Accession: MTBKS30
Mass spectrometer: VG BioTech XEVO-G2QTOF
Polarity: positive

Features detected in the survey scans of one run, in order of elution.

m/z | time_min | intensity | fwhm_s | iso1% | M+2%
156.964 | 3.35 | 1.1e2 | 15 | - | -
347.124 | 3.36 | 1.8e2 | 3 | - | -
147.933 | 3.36 | 1.7e2 | 3 | - | -
159.965 | 3.36 | 1.2e2 | 5 | - | -
469.143 | 3.36 | 2.8e2 | 3 | - | -
147.931 | 3.36 | 1.5e2 | 16 | - | -
723.192 | 3.37 | 2.4e2 | 3 | - | -
182.990 | 3.37 | 1.3e2 | 8 | - | -
470.162 | 3.38 | 3.2e2 | 8 | - | -
148.060 | 3.38 | 2.2e2 | 7 | - | -
372.129 | 3.39 | 3.9e2 | 3 | - | -
288.016 | 3.39 | 3.8e2 | 7 | - | -
307.094 | 3.39 | 2.2e2 | 3 | - | -
584.548 | 3.39 | 1.7e2 | 4 | - | -
705.175 | 3.39 | 1.6e2 | 10 | - | -
395.065 | 3.39 | 1.6e2 | 9 | - | -
182.055 | 3.39 | 1.5e2 | 6 | - | -
599.072 | 3.39 | 1.2e2 | 4 | - | -
707.192 | 3.41 | 3.9e2 | 6 | - | -
270.005 | 3.41 | 3.5e2 | 5 | - | -
371.108 | 3.41 | 3.4e2 | 7 | - | -
551.122 | 3.41 | 3.0e2 | 7 | - | -
337.092 | 3.41 | 2.1e2 | 6 | - | -
217.540 | 3.41 | 1.5e2 | 3 | - | -
171.099 | 3.41 | 1.5e2 | 8 | - | -
308.085 | 3.41 | 1.2e2 | 10 | - | -
191.143 | 3.41 | 1.1e2 | 14 | - | -
134.034 | 3.42 | 1.2e2 | 3 | - | -
707.176 | 3.44 | 3.0e2 | 9 | 54 | -
177.015 | 3.44 | 2.2e2 | 5 | - | -
167.035 | 3.44 | 1.3e2 | 10 | - | -
612.173 | 3.47 | 1.3e2 | 5 | - | -
135.116 | 3.48 | 3.8e2 | 3 | - | -
111.020 | 3.48 | 3.7e2 | 4 | - | -
611.162 | 3.48 | 2.6e2 | 4 | - | -
182.981 | 3.48 | 2.6e2 | 8 | - | -
478.151 | 3.48 | 2.0e2 | 4 | - | -
123.081 | 3.48 | 1.9e2 | 4 | - | -
95.088 | 3.48 | 1.6e2 | 2 | - | -
440.118 | 3.48 | 1.6e2 | 3 | - | -
186.950 | 3.49 | 1.9e2 | 4 | - | -
426.159 | 3.49 | 1.9e2 | 3 | - | -
199.991 | 3.49 | 1.9e2 | 6 | - | -
709.192 | 3.50 | 3.1e2 | 3 | - | -
596.168 | 3.50 | 1.8e2 | 4 | - | -
165.052 | 3.51 | 2.7e2 | 3 | - | -
89.506 | 3.51 | 1.8e2 | 5 | - | -
143.037 | 3.51 | 1.3e2 | 9 | - | -
171.149 | 3.51 | 1.2e2 | 5 | - | -
340.116 | 3.52 | 3.0e2 | 4 | - | -
393.053 | 3.52 | 2.0e2 | 6 | - | -
438.025 | 3.52 | 1.5e2 | 4 | - | -
202.948 | 3.53 | 2.5e2 | 6 | - | -
710.192 | 3.53 | 1.2e2 | 5 | - | -
199.133 | 3.54 | 1.7e2 | 4 | - | -
215.076 | 3.54 | 1.7e2 | 5 | - | -
433.111 | 3.54 | 1.7e2 | 4 | - | -
191.082 | 3.54 | 1.6e2 | 3 | - | -
197.118 | 3.54 | 1.6e2 | 6 | - | -
181.051 | 3.55 | 1.9e2 | 5 | - | -
451.124 | 3.55 | 1.6e2 | 4 | - | -
359.173 | 3.56 | 1.1e2 | 6 | - | -
156.969 | 3.57 | 1.5e2 | 4 | - | -
111.985 | 3.57 | 1.2e2 | 7 | - | -
515.111 | 3.57 | 1.2e2 | 5 | - | -
432.142 | 3.60 | 1.5e2 | 4 | - | -
165.091 | 3.60 | 1.2e2 | 3 | - | -
199.987 | 3.61 | 2.1e2 | 17 | - | -
190.957 | 3.61 | 2.0e2 | 5 | - | -
319.115 | 3.61 | 1.2e2 | 4 | - | -
171.993 | 3.61 | 3.3e2 | 9 | - | -
476.302 | 3.61 | 2.0e2 | 3 | - | -
149.929 | 3.61 | 1.9e2 | 3 | - | -
227.126 | 3.61 | 1.2e2 | 4 | - | -
709.207 | 3.61 | 1.1e2 | 2 | - | -
202.953 | 3.62 | 2.3e2 | 5 | - | -
707.174 | 3.62 | 1.8e2 | 4 | - | -
345.128 | 3.62 | 1.5e2 | 5 | - | -
393.056 | 3.63 | 1.2e2 | 3 | - | -
154.988 | 3.64 | 2.2e2 | 5 | - | -
96.959 | 3.64 | 1.4e2 | 8 | - | -
184.985 | 3.64 | 1.2e2 | 8 | - | -
183.101 | 3.64 | 2.3e2 | 9 | - | -
137.987 | 3.64 | 1.1e2 | 5 | - | -
169.982 | 3.65 | 2.3e2 | 3 | - | -
159.965 | 3.65 | 1.5e2 | 4 | - | -
627.146 | 3.65 | 1.4e2 | 5 | - | -
147.929 | 3.65 | 1.1e2 | 11 | - | -
443.307 | 3.66 | 3.2e2 | 2 | - | -
233.090 | 3.66 | 1.2e2 | 2 | - | -
485.609 | 3.66 | 1.2e2 | 7 | - | -
493.587 | 3.66 | 2.8e2 | 4 | - | -
353.081 | 3.66 | 1.9e2 | 8 | - | -
155.105 | 3.66 | 1.5e2 | 4 | - | -
443.293 | 3.67 | 3.7e2 | 3 | - | -
624.284 | 3.67 | 1.7e2 | 4 | - | -
636.244 | 3.68 | 2.5e2 | 3 | - | -
112.019 | 3.68 | 2.3e2 | 2 | - | -
449.115 | 3.68 | 1.3e2 | 5 | - | -
935.233 | 3.69 | 3.9e2 | 4 | - | -
